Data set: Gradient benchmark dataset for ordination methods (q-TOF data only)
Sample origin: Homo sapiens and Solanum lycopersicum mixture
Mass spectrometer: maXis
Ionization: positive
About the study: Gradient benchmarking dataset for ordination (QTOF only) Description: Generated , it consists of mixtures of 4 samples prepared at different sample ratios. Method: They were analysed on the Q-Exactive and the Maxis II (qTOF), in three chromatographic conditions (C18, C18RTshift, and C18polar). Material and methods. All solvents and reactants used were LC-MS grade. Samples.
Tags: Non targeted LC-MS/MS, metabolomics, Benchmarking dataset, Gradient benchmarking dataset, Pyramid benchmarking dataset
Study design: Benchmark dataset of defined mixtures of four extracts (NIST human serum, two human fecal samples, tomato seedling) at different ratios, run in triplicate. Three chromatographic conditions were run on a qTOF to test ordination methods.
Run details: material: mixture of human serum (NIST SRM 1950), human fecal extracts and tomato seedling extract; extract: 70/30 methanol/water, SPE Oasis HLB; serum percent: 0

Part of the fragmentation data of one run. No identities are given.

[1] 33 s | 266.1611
mid: [165.0546, 112.1106, 124.0461, 136.0597, 145.0278, 122.0705, 135.0425, 177.0558, 84.0776, 223.1178, 137.0468]
high: [222.1120]
top: [123.0432]

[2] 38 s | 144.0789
mid: [118.0590, 126.0457, 103.0528, 129.0540, 104.0496, 89.0356, 127.0587, 102.0404]
high: [117.0582, 116.0589, 91.0526, 142.0662, 128.0562]
top: [115.0529, 144.0775]

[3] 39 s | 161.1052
mid: [155.0602, 116.0568, 128.0553, 91.0536, 142.0638, 118.0655]
high: [115.0527, 117.0661, 145.0829]
top: [144.0789, 143.0714]

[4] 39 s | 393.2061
low: [149.0227, 123.0441, 247.9278, 351.1649, 209.0468, 183.0451, 153.0068, 120.9884, 245.0460, 103.0523, 139.0187, 355.9444, 178.0222, 269.9650, 335.1625, 169.9971, 307.1387, 139.0393, 288.9917]
mid: [223.0607, 144.0824]
top: [393.2107]

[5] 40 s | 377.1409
mid: [216.0773, 335.1693, 198.0652, 333.1548, 217.0825, 218.0902, 144.0836, 246.9212, 123.0387, 173.0939, 151.0160, 288.1050, 133.9714]
high: [172.0863, 244.0881]
top: [243.0873]

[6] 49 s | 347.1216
mid: [293.1824, 241.0930, 137.0598, 165.0518, 255.1089, 226.0934, 124.0490, 285.0767, 241.1744, 345.1934, 107.0482, 109.0261, 120.0779, 209.0952, 202.1047, 242.1047]
top: [123.0433, 222.1133]

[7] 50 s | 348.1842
mid: [165.0508, 293.1831, 137.0592, 145.0483, 139.0388, 224.1159, 190.0448, 91.0514, 120.0804, 301.9796, 202.1025, 138.0556, 239.0669, 228.9882, 163.0371, 221.1278, 237.9550, 293.1391, 215.0523, 159.0657]
top: [123.0423, 222.1120]

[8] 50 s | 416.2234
mid: [107.0443, 416.2239, 123.1139, 191.0006, 147.0428, 255.1068, 145.0498, 267.1666, 255.0862, 84.0792, 241.1444, 414.1852, 238.9834, 339.2203, 233.0418, 217.1246, 216.0804, 274.1358]
high: [202.1087, 273.1223, 159.0629]
top: [216.1236]

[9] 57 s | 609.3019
mid: [303.0511, 329.0641, 353.9006, 540.0126, 355.0699, 127.0419, 156.0801, 407.0462]
top: [609.3080]

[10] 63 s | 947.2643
mid: [785.2246, 493.1319, 622.0226, 786.2219, 787.2217]
high: [332.0849]
top: [331.0817]

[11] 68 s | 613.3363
low: [147.0462, 318.8450, 93.0683]
top: [613.3422]

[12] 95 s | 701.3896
mid: [622.0283, 602.0189, 539.9908, 134.0866, 620.1663]
high: [644.0135]
top: [701.3913]

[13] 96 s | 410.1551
mid: [285.1008, 393.1450, 281.1046, 357.2274, 259.0829, 317.2017, 339.1875, 267.0911, 337.2030, 360.2491, 272.0908, 176.9652, 265.0894, 374.0746, 131.9779, 321.2020, 341.2285]
high: [339.2157, 392.1465, 273.0969, 374.1369]
top: [410.1579]

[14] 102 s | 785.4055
mid: [622.0168, 293.1117, 344.1138]
high: [332.0837]
top: [331.0804, 785.4148]

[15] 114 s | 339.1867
mid: [182.0808, 165.0767, 163.9739, 137.0781, 322.2300, 281.1302]
top: [164.0702, 136.0743]

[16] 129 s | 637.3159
mid: [512.2402, 602.0151, 470.2565, 346.1819, 222.1111, 181.0530]
high: [343.1652, 637.3233, 345.1703, 469.2531]
top: [344.1705]

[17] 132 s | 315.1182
mid: [261.0904, 190.0640, 121.0615, 251.1094, 279.1008, 105.0697, 162.0653, 175.0770, 177.0486, 218.0760, 212.0642, 147.0453, 93.0683, 103.0488, 237.0829, 145.1018]
high: [161.0596, 107.0480, 133.0635, 123.0420, 145.0644]
top: [149.0592]

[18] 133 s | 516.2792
mid: [513.2674, 173.1293, 133.0847, 277.0974, 215.1436, 409.3191, 227.0975, 514.1895, 175.1465, 371.0759, 159.0883]
high: [187.1491, 201.1618, 191.1443, 437.3042, 391.2897, 455.3076, 131.0839, 147.1147, 235.1306, 107.0842]
top: [516.2820]

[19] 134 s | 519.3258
high: [185.1292, 175.1474, 147.1168, 119.0847, 163.1463, 159.1151, 191.1395, 235.1340, 203.1420, 409.3080, 391.2932, 189.1276, 135.1183, 133.0989, 189.1613, 221.1568, 215.1433, 199.1498, 202.1663]
top: [187.1484, 173.1317, 201.1627]

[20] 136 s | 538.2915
low: [536.2957, 320.1336, 523.2510, 233.0759, 199.0909, 257.0849, 283.1765, 293.1245, 135.0835, 285.1060, 293.1832]
mid: [133.0835, 535.7841, 177.1095, 221.1359, 277.0891, 393.2133, 89.0572, 251.0806, 535.2789, 227.1155]
top: [538.2974]

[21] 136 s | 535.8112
mid: [331.1570, 289.1153, 228.1250, 199.0927, 140.0341, 523.2603, 260.0999, 502.1189]
high: [221.1349, 251.0797, 207.0664, 89.0583, 233.0753, 277.0932, 177.0907, 247.1121, 391.1997, 239.1465, 287.1448, 185.0437]
top: [133.0827, 177.1142]

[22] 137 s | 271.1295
mid: [167.0813, 226.0929, 131.0816, 132.0511, 165.0691, 159.0766, 154.0744, 209.0909, 224.0815]
high: [107.0471, 131.0481, 225.0911, 179.0842, 210.0684, 178.0747, 181.0636, 208.0846, 144.0554, 182.0674, 211.0717, 183.0774]
top: [207.0793]

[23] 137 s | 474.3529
low: [347.1739, 166.0862, 281.2234, 147.1155, 133.0845, 161.1296, 156.1004, 286.1705, 472.2563, 189.1271, 175.1504, 130.0810, 116.0699, 357.2358, 89.0568, 91.0509]
mid: [299.2348, 346.1865, 456.3466, 140.1059]
high: [128.0695]
top: [474.3539]

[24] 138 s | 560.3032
low: [557.7985, 89.0570, 558.3065, 144.0773, 557.2963, 221.1325, 243.1148, 229.0485, 223.0840, 437.2291, 508.3138, 377.1333, 156.0735, 295.0628, 551.2977, 287.1455, 541.2524, 251.0737, 269.1303]
mid: [133.0846, 177.1102]
top: [560.3071]

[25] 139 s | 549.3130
mid: [435.2187, 178.0904, 178.1160, 134.0874, 133.0606, 525.2778, 127.0403, 199.0933, 479.2420, 189.0445, 523.2852, 309.1737, 131.0716, 261.1242, 321.1715, 331.1718, 168.0976]
high: [323.1248, 221.1364, 89.0572]
top: [177.1103, 133.0845]

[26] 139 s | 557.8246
mid: [147.0311]
high: [229.0477, 557.8184, 277.0974, 89.0560, 283.1792, 175.0908, 239.1362, 525.2908, 131.0736, 221.1360, 365.1571, 178.1143, 218.0985, 227.0331, 331.1785, 551.3205, 159.0988, 523.2548, 230.0558]
top: [177.1100, 133.0840]

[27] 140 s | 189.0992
mid: [147.0864, 171.0895, 130.0647, 168.9219, 121.0820, 162.1050, 103.0520, 160.0987]
high: [146.0825, 145.0721, 120.0818]
top: [161.1071, 189.0997]

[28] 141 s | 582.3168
low: [579.3131, 579.8102, 221.1375, 579.4067, 144.0732, 89.0576, 251.0824, 580.3124, 283.1725, 321.1170, 391.1866, 178.1139, 199.0894, 229.0431, 196.0827, 558.0140, 287.1476, 580.8133, 479.2486]
mid: [133.0853, 177.1119]
top: [582.3191]

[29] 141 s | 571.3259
mid: [391.1902, 131.0685, 134.0875, 144.0750, 137.0554, 435.2147, 331.1689, 199.0889, 551.3017, 175.0911, 222.1364, 479.2487, 287.1431, 375.2032, 393.1812, 568.2870, 117.0898, 222.0266]
high: [89.0592, 221.1372]
top: [133.0843, 177.1107]

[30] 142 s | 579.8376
mid: [577.3951, 309.1932, 229.0487, 273.2169, 107.0849, 481.2630, 274.2259, 159.1119, 283.1678]
high: [561.3920, 161.1324, 256.2128, 89.0576, 221.1351, 188.0999, 435.2695, 147.1113, 114.0901]
top: [255.2101, 177.1126, 133.0851, 560.3893]
